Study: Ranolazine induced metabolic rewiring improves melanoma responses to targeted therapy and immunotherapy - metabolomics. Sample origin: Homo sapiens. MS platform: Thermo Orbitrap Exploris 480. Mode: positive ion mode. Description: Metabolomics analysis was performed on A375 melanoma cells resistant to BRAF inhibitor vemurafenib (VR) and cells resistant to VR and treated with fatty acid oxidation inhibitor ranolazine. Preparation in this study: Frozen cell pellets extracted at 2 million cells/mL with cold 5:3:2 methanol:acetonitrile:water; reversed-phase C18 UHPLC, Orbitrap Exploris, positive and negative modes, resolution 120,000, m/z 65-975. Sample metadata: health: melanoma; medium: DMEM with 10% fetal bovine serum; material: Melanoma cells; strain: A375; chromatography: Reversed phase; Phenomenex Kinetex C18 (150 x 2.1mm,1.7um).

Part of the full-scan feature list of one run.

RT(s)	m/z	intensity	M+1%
159	142.134	8.5e4	-
159	103.087	7.6e4	-
159	127.123	7.5e4	-
159	73.076	5.9e4	-
159	139.123	5.8e4	-
160	123.079	5.9e5	-
160	138.103	2.7e5	-
160	167.129	2.7e5	-
160	165.113	2.6e5	-
160	155.129	2.5e5	-
160	140.118	2.2e5	-
160	151.098	2.1e5	-
160	169.145	1.8e5	-
160	194.140	1.5e5	-
160	109.076	1.5e5	-
160	154.134	1.3e5	-
160	177.113	1.3e5	-
160	181.145	1.3e5	-
160	137.082	9.7e4	-
160	166.134	9.1e4	-
160	88.112	8.0e4	-
160	206.140	7.6e4	-
160	142.097	6.9e4	-
160	386.296	6.7e4	-
160	156.150	6.6e4	-
160	68.049	6.0e4	-
160	71.060	5.7e4	-
160	175.131	5.2e4	-
160	171.160	4.9e4	-
160	336.311	3.9e5	20
160	202.109	1.6e5	-
160	427.246	1.3e5	-
160	179.129	1.1e5	-
160	422.290	7.7e4	-
160	405.264	6.5e4	-
160	149.095	6.2e4	-
160	193.145	5.6e4	-
160	125.071	1.4e5	-
160	100.039	9.3e4	-
160	226.951	5.8e4	-
161	163.098	6.3e5	-
161	122.071	5.5e5	-
161	136.087	4.6e5	-
161	95.061	4.1e5	-
161	161.082	3.9e5	-
161	179.093	3.6e5	-
161	151.098	2.7e5	-
161	149.082	2.6e5	-
161	175.098	2.1e5	-
161	150.103	1.7e5	-
161	120.056	1.6e5	-
161	108.056	1.6e5	-
161	160.074	1.5e5	-
161	152.082	1.4e5	-
161	138.066	1.4e5	-
161	200.093	1.2e5	-
161	190.109	1.1e5	-
161	188.093	1.1e5	-
161	134.071	1.0e5	-
161	164.118	7.5e4	-
161	204.124	7.0e4	-
161	140.996	6.6e4	-
161	177.077	6.5e4	-
161	139.098	6.1e4	-
161	162.090	5.5e4	-
161	191.093	5.2e4	-
161	114.091	5.2e4	-
161	90.008	1.4e5	-
161	419.756	5.5e4	-
162	128.118	6.9e5	-
162	158.096	1.9e5	-
162	336.326	5.3e5	25
162	376.319	2.0e5	27
162	99.014	8.5e4	-
162	186.981	2.6e5	-
162	341.266	2.2e5	19
163	227.124	1.5e5	-
163	319.284	1.5e5	25
163	422.348	1.2e5	-
163	217.105	1.1e5	-
163	857.587	5.4e4	-
163	110.071	6.8e5	-
163	427.303	5.4e5	26
163	101.071	5.2e5	-
163	153.113	4.8e5	-
163	179.093	3.2e5	-
163	151.098	2.3e5	-
163	129.066	1.9e5	-
163	86.079	1.9e5	-
163	192.124	1.2e5	-
163	178.109	1.0e5	-
163	478.322	8.8e4	-
163	387.311	6.7e4	-
163	128.118	1.0e6	-
163	111.092	6.5e5	-
163	97.076	5.6e5	-
163	101.035	1.8e5	-
163	76.039	1.2e5	-
163	103.956	5.5e4	-
163	142.098	5.0e4	-
